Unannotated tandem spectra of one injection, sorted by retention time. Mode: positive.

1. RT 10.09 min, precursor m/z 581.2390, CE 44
105.069 999
106.073 133
109.099 94
110.103 78
119.077 154
121.101 98
131.086 129
132.093 145
133.095 79
141.067 107
147.078 169
147.114 293
149.095 97
159.077 78
160.076 113
161.132 135
163.014 74
175.014 133
183.113 95
184.072 104
231.076 102
231.170 85
256.263 78
337.020 928
393.089 144
413.049 129
438.328 82
469.116 170

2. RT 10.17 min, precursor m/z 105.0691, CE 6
103.057 107
105.069 999

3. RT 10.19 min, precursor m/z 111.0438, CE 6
110.103 25
111.044 999
111.079 41

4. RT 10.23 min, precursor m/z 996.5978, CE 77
105.068 944
128.070 635
181.097 500
203.024 302
255.116 190
267.137 302
287.106 181
301.135 312
309.104 235
340.133 325
341.300 478
398.242 240
467.341 289
483.304 320
517.314 999
551.264 522
651.235 227
664.421 218
732.980 318
994.469 417

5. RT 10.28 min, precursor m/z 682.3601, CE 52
101.062 318
110.058 687
131.111 325
133.062 613
133.100 805
137.092 720
164.105 438
175.014 389
184.071 580
185.127 409
195.079 329
195.102 363
213.146 573
224.174 418
227.199 948
263.103 514
269.306 528
297.122 638
337.049 353
341.100 301
347.193 290
393.082 639
435.328 282
449.143 570
469.106 922
525.174 999
567.358 266
581.228 718

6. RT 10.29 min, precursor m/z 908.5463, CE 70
100.077 269
102.068 176
103.052 999
105.043 304
105.071 273
131.087 777
162.942 259
169.095 292
178.943 365
181.100 591
182.102 365
202.132 280
226.058 399
248.162 165
248.809 281
253.163 248
267.872 154
280.265 698
292.133 834
292.198 249
331.143 156
334.125 232
376.298 296
384.326 516
431.180 198
477.271 213
507.294 647
547.354 261

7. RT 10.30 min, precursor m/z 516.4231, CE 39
105.071 999
107.083 569
109.100 482
111.115 477
116.057 457
121.100 500
123.114 674
137.136 441
139.109 379
145.098 852
146.103 457
147.117 999
150.071 462
151.898 424
163.110 372
175.146 638
179.143 467
179.180 381
255.112 488
263.173 445
277.092 501
279.108 599
347.134 732
361.311 625
367.214 397
403.198 857
404.353 382
434.402 370

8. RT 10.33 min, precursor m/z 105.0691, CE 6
103.056 15
105.069 999

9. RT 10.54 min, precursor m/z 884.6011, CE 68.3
104.106 299
105.107 372
107.083 234
112.085 545
113.097 326
124.999 457
133.099 260
184.072 854
201.036 512
236.237 203
237.107 261
245.152 201
254.901 474
259.168 290
264.266 806
270.122 264
272.957 336
273.965 270
310.933 406
347.086 283
414.372 318
477.354 350
721.531 261
722.542 338
864.569 230
882.578 999
882.612 312
884.597 231

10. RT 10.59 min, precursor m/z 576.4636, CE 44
105.000 999
107.085 66
119.085 47
132.074 39
135.116 31
145.105 32

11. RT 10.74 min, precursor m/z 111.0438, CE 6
111.043 999
111.078 45
111.463 15

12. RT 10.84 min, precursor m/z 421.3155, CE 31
136.045 31
209.127 119
275.175 43
292.198 91
293.185 67
302.183 172
376.258 999
377.258 319

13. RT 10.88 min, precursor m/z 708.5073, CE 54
124.999 248
127.003 36
184.072 999
185.075 179
186.075 81
383.140 34
439.199 96
495.260 84

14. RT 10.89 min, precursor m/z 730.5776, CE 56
124.999 174
184.072 999

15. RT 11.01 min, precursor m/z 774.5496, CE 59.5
104.107 38
124.997 104
131.084 32
184.072 999

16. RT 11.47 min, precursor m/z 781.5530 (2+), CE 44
104.106 59
146.981 362
165.089 53
184.072 999
240.097 35
346.357 36
478.321 34
575.498 54
597.482 99

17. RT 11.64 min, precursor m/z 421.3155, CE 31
209.129 71
218.127 37
292.198 127
293.185 111
302.184 145
358.249 50
376.257 999
377.260 375

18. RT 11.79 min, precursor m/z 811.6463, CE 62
124.999 155
184.073 999

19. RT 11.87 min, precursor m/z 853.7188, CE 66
104.107 34
124.999 171
184.072 999
185.075 88

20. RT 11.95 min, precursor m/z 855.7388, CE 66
121.100 33
124.999 169
184.072 999
185.074 32

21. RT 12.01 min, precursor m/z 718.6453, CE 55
105.068 210
111.025 113
119.083 312
121.062 89
124.995 114
133.084 103
134.106 126
159.115 135
161.134 242
162.134 143
163.147 69
175.148 89
179.138 162
184.072 999
192.046 76
282.273 203
293.210 107
370.316 115
522.611 36
576.494 80
716.620 53
716.806 57

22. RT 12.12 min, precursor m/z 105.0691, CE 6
103.055 87
105.069 999

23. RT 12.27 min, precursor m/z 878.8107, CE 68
109.101 38
124.999 291
135.115 62
184.072 999

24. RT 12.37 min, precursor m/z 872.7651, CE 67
107.083 117
107.094 56
109.104 54
111.081 60
115.075 80
121.098 174
124.998 205
131.087 80
146.980 49
149.022 60
149.131 67
162.956 49
163.147 47
166.064 64
184.071 999
185.994 112
191.140 69
208.002 51
215.895 46
227.196 110
279.160 38
293.199 37
372.351 55
397.243 52
494.319 47
495.573 76
518.479 37
528.303 48

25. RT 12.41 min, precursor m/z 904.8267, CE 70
109.101 120
124.998 199
125.131 41
126.002 61
146.980 121
184.072 999
185.074 34
215.150 145
224.040 45
224.855 84
254.283 51

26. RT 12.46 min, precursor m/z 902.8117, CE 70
107.083 379
125.002 524
129.068 166
151.113 72
175.107 172
181.153 517
184.071 999
201.133 178
247.241 312
281.002 48
321.203 196
437.412 40
521.576 162

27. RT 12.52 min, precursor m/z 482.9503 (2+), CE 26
101.059 125
123.115 144
140.142 999
144.136 104
159.115 101
172.168 83
184.070 114
185.099 80
226.220 75
253.102 84
254.105 76
282.276 152
295.051 91
330.169 97
346.967 107
361.119 108
392.851 78
413.879 146
451.213 80
480.513 293
481.257 86
482.953 446
783.710 207
784.711 171
825.756 974
825.814 76
826.762 555
827.763 91

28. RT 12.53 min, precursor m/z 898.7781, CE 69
103.037 117
104.103 86
105.072 91
114.092 55
123.114 155
124.078 64
124.998 109
133.098 137
146.981 999
147.984 59
159.110 67
162.942 118
181.120 81
184.073 748
185.075 248
185.121 54
186.075 57
217.126 73
255.225 63
264.270 80
305.151 97
373.352 71
497.266 93
554.310 153
569.342 65
653.563 61
656.607 56
746.554 71

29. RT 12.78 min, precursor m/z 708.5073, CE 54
107.047 85
107.086 79
135.118 90
184.071 38
185.075 135
217.069 31
229.192 91
283.265 84
327.077 167
340.091 47
363.180 33
383.139 609
383.920 35
439.202 665
440.075 41
482.393 31
493.599 55
495.202 36
495.262 999
538.251 62
551.322 75
705.598 33

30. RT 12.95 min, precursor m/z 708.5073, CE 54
104.102 34
105.068 46
107.086 64
112.045 44
123.110 53
130.046 58
148.118 33
149.094 53
169.039 34
181.139 52
184.073 69
201.162 61
202.127 73
207.133 47
222.012 45
227.201 54
257.090 30
301.982 31
307.107 31
327.076 305
344.295 69
383.138 354
439.198 999
495.264 549
551.323 67
551.364 37

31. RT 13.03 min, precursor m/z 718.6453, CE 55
283.266 700
333.915 201
469.142 460
473.250 449
504.326 999
504.357 204
529.790 226
530.250 187
614.193 480

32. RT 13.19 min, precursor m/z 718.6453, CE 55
105.068 999
105.110 305
106.073 225
119.082 702
127.073 236
135.113 57
147.116 219
153.123 312
184.071 321
193.100 115
212.841 82
233.151 218
255.213 300
398.658 346
523.463 131
572.573 51

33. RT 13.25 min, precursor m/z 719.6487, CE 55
107.087 518
121.063 206
177.052 734
184.075 457
189.128 350
191.140 364
203.040 349
279.981 774
284.123 999
381.315 203
554.329 186
564.699 153

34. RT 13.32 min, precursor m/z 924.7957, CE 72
104.107 872
109.098 349
117.001 290
133.100 169
145.017 246
146.959 350
146.985 399
162.947 817
184.072 999
185.076 252
214.134 290
217.102 227
250.251 322
252.874 230
262.247 208
263.252 449
264.259 244
273.971 363
279.185 442
294.273 169
308.295 440
308.755 224
392.384 238
500.299 192
505.974 221
529.312 338
530.306 218
921.507 187

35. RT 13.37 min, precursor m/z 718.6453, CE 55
101.056 999
111.044 888
146.987 176
147.080 187
161.134 252
175.154 609
184.071 727
215.103 835
252.138 224
277.092 154
320.330 506
321.116 533
333.089 251
364.389 511

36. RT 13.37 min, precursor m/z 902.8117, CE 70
114.092 999
121.097 588
150.134 585
154.999 207
162.952 799
162.985 127
178.128 285
184.071 889
279.285 335
292.293 735
295.056 739
457.829 599

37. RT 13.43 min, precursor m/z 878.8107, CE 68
104.106 80
106.019 91
107.083 40
124.998 174
133.084 49
133.099 61
136.928 37
146.968 81
149.129 40
154.129 48
161.093 53
162.945 165
163.013 46
181.026 36
184.071 999
214.083 40
223.142 44
246.010 63
335.828 36
350.367 67
377.394 36
392.384 47
427.131 46
452.312 86
539.350 51
540.365 63
550.243 54
552.304 46

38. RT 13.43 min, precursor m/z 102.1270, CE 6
102.127 999

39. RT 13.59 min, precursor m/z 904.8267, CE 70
104.106 499
114.893 312
124.999 760
125.096 45
164.984 199
184.072 999
220.908 54
250.273 433
273.965 159
461.316 194
486.798 398
506.349 289
514.175 186
567.308 302
661.442 132
711.464 123

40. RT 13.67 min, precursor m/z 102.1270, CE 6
102.090 22
102.127 999
102.235 13
102.622 11

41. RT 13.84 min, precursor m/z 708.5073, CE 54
124.999 54
139.114 59
147.118 72
184.071 71
185.093 46
201.108 35
209.118 43
251.045 136
257.219 47
268.128 37
278.282 40
283.260 55
296.192 30
296.296 37
327.072 300
328.080 52
363.174 63
376.137 39
383.136 313
390.233 36
407.145 54
439.201 999
495.261 812
496.259 38
545.075 90
551.324 101

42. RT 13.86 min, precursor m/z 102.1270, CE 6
102.090 25
102.127 999

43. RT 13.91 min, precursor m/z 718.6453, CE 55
101.060 328
104.109 657
104.124 175
105.068 478
107.083 623
111.044 273
140.071 417
156.107 225
166.073 295
209.163 78
228.157 420
228.202 138
233.070 87
233.150 186
280.259 336
307.313 411
339.309 999
348.952 521
370.362 82
441.221 212
487.282 89
537.225 142
716.349 164

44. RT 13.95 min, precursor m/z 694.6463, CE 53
109.100 663
145.011 784
149.061 999
184.071 665
196.068 708
229.099 293
239.103 407
245.153 736
249.112 626
256.258 518
279.283 599
383.139 813
402.702 426
430.043 339
495.257 690

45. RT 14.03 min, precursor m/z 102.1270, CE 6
102.090 26
102.126 999

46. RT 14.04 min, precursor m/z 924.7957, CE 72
100.992 389
104.106 576
107.084 999
127.098 604
137.095 396
163.035 238
163.142 480
173.098 426
174.131 761
184.071 316
233.070 639
239.111 502
242.017 637
283.260 602
295.313 683
310.753 330
311.314 337
362.699 438
376.759 548
457.763 407
507.605 361
526.319 355
536.580 380
548.047 294
561.211 296
728.424 469
814.848 298
890.625 484

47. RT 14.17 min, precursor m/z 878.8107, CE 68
104.106 174
105.068 399
107.080 151
118.917 236
137.136 95
162.946 85
184.072 999
219.136 367
221.223 226
242.017 122
247.230 255
249.183 100
263.998 208
265.273 258
275.964 170
308.767 95
310.753 154
315.956 229
326.820 135
340.290 195
367.187 97
431.186 133
445.258 231
484.166 259
516.609 80
521.688 181
526.327 270
624.233 249

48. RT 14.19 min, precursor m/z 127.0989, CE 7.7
109.002 999

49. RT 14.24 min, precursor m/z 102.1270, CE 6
102.127 999

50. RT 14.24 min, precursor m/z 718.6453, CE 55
107.083 194
109.100 691
119.086 296
123.036 337
123.113 220
145.061 101
148.114 243
151.109 162
184.071 999
189.043 160
200.858 81
208.127 115
238.132 128
242.283 202
274.104 256
280.302 109
285.233 142
306.757 153
344.217 108
348.360 124
362.053 231
365.148 507
376.209 89
439.703 200
449.070 275
561.277 283
621.074 148
624.210 183

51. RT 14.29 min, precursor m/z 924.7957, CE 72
104.113 100
107.084 469
117.069 513
131.083 288
138.907 164
161.094 691
166.047 999
184.072 812
187.059 193
196.863 306
237.219 310
259.957 336
270.271 107
278.149 228
284.051 294
284.278 341
308.293 123
348.284 294
366.100 117
419.257 159
428.694 92
499.972 179
526.335 306
528.319 174
542.590 263
561.087 210
608.354 83
840.567 137

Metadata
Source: Homo sapiens
Mass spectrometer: Agilent 6550 QTOF
Method: RPLC positive mode
Clinical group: unexplained infertility
Material: follicular fluid
Run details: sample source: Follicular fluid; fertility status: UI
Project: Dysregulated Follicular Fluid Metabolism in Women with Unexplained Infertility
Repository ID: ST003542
